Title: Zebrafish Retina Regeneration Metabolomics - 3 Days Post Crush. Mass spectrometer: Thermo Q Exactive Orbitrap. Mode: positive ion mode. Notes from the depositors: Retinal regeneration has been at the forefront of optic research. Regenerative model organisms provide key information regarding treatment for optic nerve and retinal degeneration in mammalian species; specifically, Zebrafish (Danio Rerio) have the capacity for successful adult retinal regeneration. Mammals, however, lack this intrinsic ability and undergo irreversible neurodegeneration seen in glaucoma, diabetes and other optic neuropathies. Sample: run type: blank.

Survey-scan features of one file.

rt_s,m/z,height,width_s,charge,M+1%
343,213.148,3.4e4,12,-,-
343,137.107,3.0e4,13,-,-
344,195.112,8.0e4,4,-,-
344,166.107,6.2e4,12,-,-
344,115.088,3.6e4,7,-,-
344,156.964,3.6e4,10,-,-
345,142.948,7.2e4,15,-,-
345,148.097,6.1e4,54,-,-
345,185.078,5.1e4,5,-,-
345,182.985,3.9e4,9,-,-
345,130.055,3.4e4,64,-,-
345,82.945,3.3e4,10,-,-
345,141.066,3.0e4,7,-,-
345,172.058,2.9e4,49,-,-
345,175.954,2.7e4,6,-,-
346,267.936,4.9e4,16,-,-
346,203.102,4.7e4,15,-,-
346,208.039,4.1e4,15,-,-
346,544.800,4.0e4,13,-,-
346,240.092,3.9e4,83,-,-
346,352.908,3.5e4,9,-,-
346,340.873,2.8e4,8,-,-
347,222.055,4.3e4,6,-,-
347,140.995,4.0e4,13,-,-
347,207.989,3.3e4,12,-,-
348,139.988,4.0e4,12,-,-
348,411.160,3.3e4,4,-,-
348,180.159,3.2e4,9,-,-
348,145.954,2.7e4,10,-,-
349,413.265,3.8e4,19,-,-
349,161.969,3.0e4,7,-,-
349,199.949,2.7e4,7,-,-
350,155.081,4.3e4,9,-,-
351,200.044,6.4e4,7,-,-
351,425.060,5.7e4,6,-,-
351,193.158,4.7e4,59,-,-
351,161.096,3.9e4,29,-,-
351,249.184,3.9e4,63,-,-
351,209.190,3.6e4,46,-,-
351,150.091,3.3e4,12,-,-
